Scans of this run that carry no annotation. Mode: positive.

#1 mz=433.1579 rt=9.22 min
• 215.0903	108
• 222.9783	103
• 244.9548	160
• 279.0843	326
• 320.9872	400
• 322.9430	42
• 335.2015	86
• 377.0840	999

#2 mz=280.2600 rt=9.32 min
• 95.0865	16
• 121.1201	15
• 150.0146	13
• 151.1461	14
• 174.8549	16
• 245.2183	65
• 245.9423	12
• 263.2296	255
• 280.2561	999

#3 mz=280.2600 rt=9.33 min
• 244.2239	50
• 245.2085	333
• 262.2427	171
• 263.2349	999

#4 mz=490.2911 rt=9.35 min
• 117.0223	61
• 195.0174	788
• 209.2159	57
• 213.0937	51
• 253.2777	44
• 355.2335	43
• 360.2154	70
• 369.3163	131
• 374.3877	41
• 377.2226	51
• 394.3002	61
• 413.3174	58
• 427.2867	277
• 431.3535	54
• 435.2494	142
• 444.3547	43
• 445.3618	402
• 458.2364	167
• 459.2350	59
• 472.3788	718
• 473.2895	999
• 473.8945	53
• 480.9475	52
• 481.7841	134

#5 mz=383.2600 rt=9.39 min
• 278.1889	999
• 293.2235	120
• 327.1766	69
• 365.2910	435
• 366.2735	105

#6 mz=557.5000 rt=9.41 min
• 505.4776	40
• 522.4391	134
• 523.4564	205
• 539.5690	99
• 540.4637	999

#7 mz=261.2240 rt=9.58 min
• 121.0983	45
• 135.0931	82
• 147.0432	55
• 149.1103	123
• 159.2051	46
• 161.1573	66
• 163.1300	169
• 173.1072	78
• 177.1021	81
• 187.0787	62
• 233.2112	47
• 243.1714	999

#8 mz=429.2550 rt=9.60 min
• 98.9850	191
• 149.0460	61
• 208.9555	54
• 219.1398	999
• 341.0210	86
• 359.0320	211

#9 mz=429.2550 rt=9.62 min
• 219.1025	999
• 318.9112	257
• 340.9882	339
• 383.3387	41
• 397.1143	40
• 411.2118	203
• 412.2497	61

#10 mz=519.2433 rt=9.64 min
• 393.0912	274
• 442.5041	41
• 449.1536	999
• 449.9182	60
• 463.2206	84
• 501.2007	301
• 502.2570	99
• 511.2241	59
• 513.1696	40

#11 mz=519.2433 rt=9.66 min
• 393.0902	154
• 449.0818	999
• 456.3640	57
• 459.1279	63
• 463.0825	107
• 501.2383	219
• 502.3698	143
• 510.6514	43

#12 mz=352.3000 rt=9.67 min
• 132.0087	75
• 169.1336	130
• 197.8181	80
• 316.2254	182
• 317.2470	88
• 334.2199	59
• 334.2385	63
• 352.2999	999

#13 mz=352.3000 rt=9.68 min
• 155.1224	44
• 159.1388	76
• 166.0915	43
• 168.1967	42
• 170.0520	97
• 196.0409	46
• 201.0151	41
• 207.0681	80
• 208.2230	50
• 223.1600	128
• 231.2615	56
• 232.2224	62
• 236.9809	95
• 255.1008	59
• 264.1059	69
• 279.3267	86
• 282.2372	67
• 287.2632	139
• 288.2488	65
• 289.1793	189
• 290.0679	56
• 291.2715	43
• 292.2712	151
• 293.2335	60
• 296.1835	121
• 299.3026	144
• 307.2286	263
• 309.9065	165
• 316.2092	499
• 317.3321	157
• 320.2044	145
• 332.3513	50
• 334.3622	999
• 335.3385	877
• 338.3741	90

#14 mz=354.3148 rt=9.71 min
• 103.0961	999
• 175.0805	795
• 197.0983	163
• 209.1525	98
• 228.2206	49
• 242.0752	55
• 253.1197	100
• 267.0395	166
• 281.1304	313
• 284.9782	59
• 290.2977	50
• 291.3652	146
• 295.0881	61
• 297.9758	48
• 308.3012	91
• 309.2390	840
• 309.8683	102
• 311.3078	52
• 316.2364	47
• 318.0966	66
• 322.1594	199
• 326.0098	43
• 336.2238	530
• 337.1681	718

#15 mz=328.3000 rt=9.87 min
• 98.9850	999
• 105.9183	187
• 119.8823	174
• 131.1095	222
• 154.0033	190
• 169.9336	183
• 195.0378	607
• 230.1596	173
• 235.8935	190
• 311.1036	167

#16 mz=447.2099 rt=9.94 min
• 353.1928	625
• 391.1881	999
• 447.2112	217

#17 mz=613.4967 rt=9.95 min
• 318.2257	999
• 355.0733	53
• 357.1275	185
• 358.0062	102
• 524.5854	41
• 557.1519	330
• 570.4659	42
• 577.4626	84
• 595.4814	202
• 596.3085	119

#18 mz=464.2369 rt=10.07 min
• 194.1107	56
• 212.0724	104
• 229.0625	115
• 247.1176	66
• 258.0251	236
• 259.0138	45
• 313.1805	87
• 392.2626	45
• 404.1091	115
• 407.2577	62
• 408.1725	445
• 409.0623	143
• 417.4189	87
• 418.1040	43
• 419.3848	142
• 433.2142	78
• 434.2904	87
• 435.1636	999
• 436.3572	41
• 446.3802	250
• 447.3142	460

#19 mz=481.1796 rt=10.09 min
• 395.0862	214
• 425.1094	650
• 451.1276	999

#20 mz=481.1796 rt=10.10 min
• 395.0565	224
• 425.1011	650
• 451.1609	999

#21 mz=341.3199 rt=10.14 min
• 205.0769	70
• 223.0846	249
• 251.1307	57
• 277.1675	131
• 278.2042	999
• 279.1824	54
• 296.2340	50
• 323.3194	497

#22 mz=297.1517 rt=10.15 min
• 221.0440	94
• 261.1530	121
• 262.2023	101
• 278.1690	107
• 279.2262	999
• 280.1585	675
• 280.9927	136

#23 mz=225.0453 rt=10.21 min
• 123.1392	43
• 151.1425	90
• 165.1552	57
• 169.1232	42
• 179.1765	75
• 207.1312	369
• 208.1002	90
• 208.9798	999
• 211.0764	124

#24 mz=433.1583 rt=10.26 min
• 215.0752	112
• 222.9967	111
• 244.9331	162
• 279.0419	311
• 320.9521	607
• 322.8659	152
• 335.2009	92
• 377.0640	999

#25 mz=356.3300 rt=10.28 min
• 88.0533	49
• 128.9332	54
• 153.0713	71
• 190.2088	74
• 218.1686	56
• 225.0143	70
• 227.2110	59
• 234.1855	85
• 251.2357	69
• 255.1309	159
• 256.2866	115
• 267.1453	127
• 268.0767	281
• 269.2629	115
• 270.2210	293
• 275.1447	77
• 282.3298	102
• 283.2473	92
• 284.3398	230
• 292.2901	62
• 293.1511	369
• 296.2563	173
• 297.2102	168
• 298.8090	59
• 300.9604	278
• 302.2850	66
• 307.3011	65
• 310.1972	199
• 311.2675	566
• 312.3028	93
• 320.2585	163
• 324.2172	97
• 326.1898	120
• 329.1133	87
• 338.2357	999
• 339.2863	981

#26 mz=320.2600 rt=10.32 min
• 170.1456	43
• 209.0683	39
• 285.2224	44
• 288.2913	48
• 302.1892	174
• 303.2232	808
• 320.2570	999

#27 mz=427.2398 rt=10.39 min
• 198.9893	42
• 229.0332	47
• 231.0705	46
• 241.1597	99
• 245.1902	57
• 251.1063	65
• 265.2372	263
• 265.8699	42
• 268.2318	85
• 273.2835	49
• 294.3576	69
• 321.3907	73
• 336.2880	80
• 338.4103	49
• 342.9005	159
• 351.2960	118
• 354.3835	74
• 355.3715	731
• 359.1236	99
• 364.2373	43
• 367.2481	42
• 369.3285	45
• 381.4371	169
• 382.3442	79
• 383.3506	218
• 385.3124	46
• 391.3763	52
• 395.3278	195
• 397.3688	146
• 398.4405	95
• 399.3436	63
• 407.7337	74
• 408.4889	151
• 409.3099	999
• 410.2978	287
• 418.3743	115

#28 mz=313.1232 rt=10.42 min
• 83.0542	517
• 175.0067	231
• 227.1156	78
• 231.0451	42
• 257.0546	999

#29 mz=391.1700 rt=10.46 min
• 113.0511	316
• 148.9601	694
• 167.0718	184
• 261.1706	210
• 279.1056	999
• 297.1435	454
• 319.2644	136
• 331.1054	74
• 335.0290	58
• 345.3463	71
• 359.2166	75
• 373.3120	319
• 374.2787	96

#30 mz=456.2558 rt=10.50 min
• 202.0450	50
• 208.1354	46
• 260.0382	63
• 304.2731	45
• 305.2174	62
• 325.3257	59
• 349.1230	70
• 369.1194	111
• 374.3223	55
• 392.3303	124
• 393.2362	224
• 396.1393	50
• 398.4471	50
• 403.0499	82
• 410.2307	769
• 411.1888	242
• 412.2014	150
• 417.6580	71
• 421.2646	249
• 425.1262	65
• 428.4370	114
• 438.2949	665
• 439.3206	999
• 447.0619	80

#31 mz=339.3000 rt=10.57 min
• 210.1289	56
• 267.2411	59
• 276.3204	89
• 280.3281	55
• 283.2366	57
• 293.2272	56
• 294.2858	999
• 303.2325	54
• 307.1478	105
• 311.3526	86
• 321.2820	328
• 322.2935	144
• 323.2982	57

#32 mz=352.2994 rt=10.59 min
• 232.0735	69
• 233.1406	47
• 252.1847	53
• 278.1944	101
• 280.3133	79
• 292.0146	89
• 293.2485	79
• 294.2452	218
• 296.3456	130
• 307.2902	54
• 310.1237	61
• 316.2155	78
• 334.1695	999
• 335.3056	755

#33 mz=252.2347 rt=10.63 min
• 151.0940	59
• 175.1743	60
• 176.0560	42
• 192.2407	67
• 193.1139	46
• 196.1949	122
• 216.1918	96
• 217.2187	319
• 234.2232	258
• 235.1361	999
• 235.9843	56
• 243.2292	64

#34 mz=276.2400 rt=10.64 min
• 161.0901	59
• 175.0777	63
• 241.1402	195
• 258.1846	127
• 259.1655	999

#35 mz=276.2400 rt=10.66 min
• 161.1146	67
• 175.1684	53
• 241.1600	183
• 258.2890	134
• 259.1808	999

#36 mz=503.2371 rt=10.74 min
• 315.1224	581
• 353.1779	967
• 354.0597	51
• 371.2092	999
• 372.1463	54
• 447.1675	360
• 458.4043	40
• 485.3117	41
• 486.4198	56

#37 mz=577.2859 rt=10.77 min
• 517.0759	60
• 519.1842	999
• 521.1953	287
• 535.2313	53
• 545.1757	513
• 559.5021	44
• 560.3406	84
• 568.7738	79

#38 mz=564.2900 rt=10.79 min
• 181.0269	42
• 233.0955	496
• 313.1239	64
• 369.1846	148
• 387.1919	41
• 463.1675	577
• 519.2309	999

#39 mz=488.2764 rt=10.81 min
• 92.0323	58
• 110.9991	56
• 113.9875	50
• 116.9689	289
• 120.8562	65
• 178.9332	56
• 195.0376	999
• 447.8426	55

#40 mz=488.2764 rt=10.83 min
• 194.9757	999
• 369.1681	50
• 425.3986	198
• 427.3098	69
• 432.1069	89
• 442.2892	104
• 443.3316	113
• 456.4921	112
• 464.9728	44
• 470.2841	210
• 471.2670	519
• 479.8396	50

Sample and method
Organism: Mus musculus
Acquired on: LTQ Orbitrap Velos
Preparation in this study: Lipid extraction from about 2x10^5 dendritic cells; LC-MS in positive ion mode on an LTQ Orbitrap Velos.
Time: 24 h
Method: lipidomics, positive mode, LTQ Orbitrap Velos
Treatment: West Nile virus wild type (WNV-NY)
Material: dendritic cells
Title: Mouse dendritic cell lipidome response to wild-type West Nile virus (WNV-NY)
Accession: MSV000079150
